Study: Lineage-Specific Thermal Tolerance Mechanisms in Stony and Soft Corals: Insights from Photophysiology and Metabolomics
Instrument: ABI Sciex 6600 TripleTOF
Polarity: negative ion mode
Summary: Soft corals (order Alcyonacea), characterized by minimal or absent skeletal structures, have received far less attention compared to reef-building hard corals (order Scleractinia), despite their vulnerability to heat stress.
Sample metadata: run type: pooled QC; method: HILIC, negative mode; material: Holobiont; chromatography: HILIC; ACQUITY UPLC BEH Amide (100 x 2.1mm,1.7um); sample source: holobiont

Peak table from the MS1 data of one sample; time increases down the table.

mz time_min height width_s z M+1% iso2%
868.916 5.97 1.1e5 7 1 20 6
786.913 5.97 7.8e4 9 1 18 -
774.932 5.97 5.9e4 7 - - -
733.932 5.97 4.5e4 7 1 14 -
614.979 5.98 2.6e5 9 - - -
802.945 5.98 9.5e4 7 - - -
639.949 5.99 6.8e4 7 1 12 -
778.983 6.00 2.1e5 7 1 39 9
181.007 6.00 9.4e4 11 - - -
1114.924 6.00 8.6e4 5 1 33 10
938.937 6.00 6.4e4 4 1 20 -
606.964 6.00 5.6e4 6 - - -
979.939 6.00 4.6e4 4 1 21 -
141.016 6.01 2.9e6 7 1 5 1
305.021 6.01 2.1e6 6 1 11 2
387.023 6.01 1.9e6 5 1 11 3
551.026 6.01 1.3e6 5 1 18 5
469.025 6.01 1.3e6 5 1 15 3
633.029 6.01 1.1e6 4 1 20 6
223.018 6.01 1.1e6 7 1 7 1
715.032 6.01 7.8e5 4 1 21 6
574.987 6.01 7.1e5 7 1 17 4
410.983 6.01 6.7e5 9 1 11 -
656.989 6.01 6.4e5 6 1 19 7
738.993 6.01 5.9e5 6 1 24 6
345.012 6.01 5.7e5 9 1 10 2
492.985 6.01 5.2e5 8 1 12 4
820.994 6.01 5.1e5 5 1 24 7
797.032 6.01 3.8e5 4 1 24 6
427.014 6.01 3.8e5 7 1 11 -
902.997 6.01 3.4e5 5 1 26 12
509.016 6.01 3.2e5 7 1 13 3
762.953 6.01 2.7e5 7 1 20 5
844.955 6.01 2.7e5 6 1 23 5
926.957 6.01 2.7e5 6 1 24 7
984.998 6.01 2.3e5 4 1 27 10
879.035 6.01 2.0e5 4 1 24 10
1008.960 6.01 1.9e5 5 1 32 8
1090.961 6.01 1.4e5 5 1 30 11
860.987 6.01 1.3e5 6 1 44 10
961.038 6.01 1.3e5 3 1 28 8
1067.002 6.01 1.3e5 4 1 29 11
950.919 6.01 1.2e5 7 1 25 -
1032.919 6.01 1.2e5 6 1 29 -
591.017 6.01 1.2e5 7 1 14 4
721.951 6.01 1.1e5 6 1 14 -
709.971 6.01 1.1e5 5 1 10 -
803.954 6.01 1.1e5 6 1 13 -
668.970 6.01 1.1e5 6 1 10 -
884.947 6.01 9.9e4 7 - - -
750.972 6.01 9.4e4 4 - - -
1172.964 6.01 9.2e4 5 1 26 10
885.953 6.01 9.1e4 5 1 19 -
627.969 6.01 9.0e4 6 - - -
966.949 6.01 8.6e4 7 1 69 12
1043.039 6.01 8.0e4 3 - - -
791.973 6.01 7.6e4 4 1 8 -
1149.006 6.01 7.0e4 3 1 24 11
647.965 6.01 6.6e4 6 - - -
856.935 6.01 6.3e4 6 1 20 -
832.975 6.01 5.8e4 4 1 16 -
688.965 6.01 5.8e4 6 - - -
1048.950 6.01 5.8e4 5 1 60 21
897.936 6.01 5.5e4 5 - - -
991.918 6.01 4.7e4 6 - - -
1196.924 6.01 4.7e4 6 1 36 -
586.969 6.01 4.7e4 6 - - -
615.982 6.01 4.6e4 9 - - -
873.976 6.01 4.6e4 4 - - -
263.010 6.02 2.7e5 9 1 6 -
680.951 6.02 2.6e5 8 - - -
696.982 6.02 2.6e5 7 1 30 6
815.935 6.02 6.1e4 6 1 16 -
328.981 6.04 2.9e5 10 - - -
532.976 6.04 2.0e5 10 - - -
622.907 6.06 4.5e4 3 1 15 -
286.971 6.07 9.2e4 4 - - -
434.944 6.07 8.0e4 4 1 9 -
352.942 6.07 7.0e4 4 1 6 -
204.969 6.08 5.9e4 4 1 3 -
270.940 6.08 5.9e4 4 1 5 -
188.938 6.09 5.3e4 5 1 3 1
145.061 6.20 6.6e4 15 1 7 -
487.174 6.25 7.4e4 9 - - -
267.070 6.33 4.8e4 3 1 12 -
146.045 6.35 5.1e4 5 1 7 -
179.055 6.39 5.7e4 5 1 7 -
186.040 6.66 4.5e4 4 1 9 -
772.331 6.81 6.0e4 2 1 39 -
96.960 6.84 7.2e5 4 - - -
194.926 6.84 1.4e5 4 - - -
79.957 6.84 5.2e4 4 - - -
238.891 6.91 7.5e5 3 1 0 2
515.159 7.87 1.6e5 6 1 25 5
318.856 7.95 6.7e4 3 1 1 -
201.024 8.01 4.5e4 219 1 20 -
